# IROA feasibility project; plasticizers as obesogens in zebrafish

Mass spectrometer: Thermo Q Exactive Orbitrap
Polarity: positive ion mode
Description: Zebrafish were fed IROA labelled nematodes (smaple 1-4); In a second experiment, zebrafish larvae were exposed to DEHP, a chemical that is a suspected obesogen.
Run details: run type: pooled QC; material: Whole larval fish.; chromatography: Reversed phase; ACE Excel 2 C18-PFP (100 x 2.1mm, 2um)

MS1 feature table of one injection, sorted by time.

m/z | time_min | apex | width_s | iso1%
90.507 | 12.70 | 5.0e4 | 13 | -
102.008 | 12.70 | 3.2e4 | 4 | -
219.194 | 12.72 | 1.1e5 | 3 | 14
236.222 | 12.72 | 6.4e4 | 3 | 13
281.247 | 12.72 | 4.3e4 | 3 | 18
317.268 | 12.72 | 4.2e4 | 2 | -
79.018 | 12.72 | 1.5e5 | 4 | -
299.257 | 12.72 | 8.4e4 | 3 | 18
244.226 | 12.74 | 4.3e4 | 2 | -
200.237 | 12.75 | 4.6e4 | 3 | -
186.185 | 12.76 | 4.8e4 | 3 | -
221.117 | 12.77 | 3.3e4 | 3 | -
196.591 | 12.77 | 7.8e4 | 3 | 18
225.148 | 12.77 | 7.2e4 | 3 | 14
339.153 | 12.77 | 4.9e4 | 3 | 23
187.585 | 12.77 | 4.5e4 | 2 | -
415.212 | 12.78 | 1.2e5 | 3 | 27
432.237 | 12.78 | 7.2e4 | 3 | 26
460.269 | 12.78 | 6.8e4 | 3 | 32
446.254 | 12.78 | 3.4e4 | 3 | 28
437.193 | 12.78 | 2.6e5 | 3 | 28
453.167 | 12.78 | 6.9e4 | 3 | 26
79.018 | 12.79 | 1.5e5 | 4 | -
281.247 | 12.79 | 1.4e5 | 2 | 18
299.256 | 12.79 | 1.4e5 | 3 | 17
171.138 | 12.79 | 1.1e5 | 3 | 14
339.250 | 12.79 | 5.6e4 | 3 | 19
334.294 | 12.79 | 4.5e4 | 3 | 17
219.138 | 12.79 | 3.7e4 | 3 | -
153.127 | 12.80 | 6.3e4 | 3 | 11
297.081 | 12.80 | 2.0e5 | 3 | 25
223.063 | 12.80 | 1.6e5 | 3 | -
197.537 | 12.80 | 9.9e4 | 3 | 33
197.153 | 12.80 | 4.9e4 | 7 | -
332.119 | 12.80 | 1.2e5 | 2 | 26
219.174 | 12.80 | 1.1e5 | 3 | 21
315.092 | 12.80 | 6.9e4 | 2 | 24
353.049 | 12.80 | 4.4e4 | 3 | 22
89.507 | 12.81 | 7.1e4 | 3 | -
90.507 | 12.81 | 4.3e4 | 3 | -
82.537 | 12.82 | 1.2e5 | 5 | -
183.174 | 12.83 | 4.0e4 | 6 | 16
79.018 | 12.84 | 1.4e5 | 5 | -
82.537 | 12.85 | 1.1e5 | 34 | -
89.507 | 12.85 | 6.5e4 | 1 | -
82.022 | 12.86 | 5.4e4 | 29 | -
249.182 | 12.87 | 1.3e5 | 3 | 13
244.226 | 12.87 | 4.3e4 | 3 | -
227.199 | 12.87 | 1.7e5 | 3 | 12
353.144 | 12.88 | 4.3e4 | 14 | -
89.507 | 12.88 | 6.0e4 | 2 | -
205.158 | 12.88 | 3.8e4 | 30 | -
155.106 | 12.88 | 3.6e4 | 9 | -
227.128 | 12.89 | 1.1e5 | 3 | 13
200.201 | 12.89 | 1.1e5 | 4 | 15
227.164 | 12.89 | 8.1e4 | 3 | 19
338.289 | 12.89 | 4.2e4 | 3 | 23
249.109 | 12.89 | 1.0e5 | 3 | 15
209.154 | 12.89 | 4.4e4 | 4 | -
245.150 | 12.90 | 3.6e4 | 19 | -
251.164 | 12.90 | 2.5e5 | 3 | 16
167.107 | 12.91 | 3.5e4 | 3 | -
288.289 | 12.91 | 5.8e4 | 3 | 21
231.158 | 12.91 | 5.7e4 | 3 | -
253.141 | 12.91 | 5.4e4 | 3 | -
299.220 | 12.92 | 1.3e5 | 2 | 16
277.237 | 12.92 | 1.2e5 | 3 | 15
294.262 | 12.92 | 1.2e5 | 3 | 16
90.507 | 12.92 | 4.6e4 | 28 | -
79.018 | 12.92 | 1.6e5 | 3 | -
528.409 | 12.95 | 5.9e4 | 9 | -
185.153 | 12.95 | 7.8e4 | 12 | 12
89.506 | 12.95 | 5.7e4 | 1 | -
265.179 | 12.96 | 9.5e4 | 3 | 18
258.279 | 12.96 | 1.5e5 | 3 | 18
339.250 | 12.97 | 2.9e5 | 2 | 20
317.268 | 12.97 | 2.4e5 | 3 | 18
334.294 | 12.97 | 1.3e5 | 3 | 20
263.237 | 12.97 | 6.2e4 | 2 | 20
656.491 | 12.97 | 4.4e4 | 5 | 41
219.138 | 12.97 | 1.5e5 | 3 | 21
484.382 | 12.97 | 1.1e5 | 5 | 27
79.018 | 12.98 | 1.3e5 | 1 | -
250.238 | 12.98 | 7.8e4 | 3 | 14
107.070 | 12.98 | 3.9e4 | 3 | -
233.210 | 12.99 | 2.8e5 | 3 | 15
89.507 | 12.99 | 6.7e4 | 3 | -
215.163 | 12.99 | 5.7e4 | 3 | 15
200.201 | 12.99 | 4.3e4 | 3 | -
127.112 | 12.99 | 4.1e4 | 3 | -
286.309 | 13.00 | 3.4e4 | 3 | -
241.107 | 13.00 | 6.6e4 | 3 | 15
233.190 | 13.00 | 1.1e5 | 3 | 23
440.358 | 13.01 | 1.6e5 | 9 | -
79.018 | 13.01 | 1.2e5 | 1 | -
445.312 | 13.02 | 3.2e4 | 5 | -
227.200 | 13.02 | 7.2e4 | 3 | 15
79.018 | 13.02 | 1.4e5 | 3 | -
89.507 | 13.03 | 6.1e4 | 2 | -
441.360 | 13.03 | 4.1e4 | 5 | -
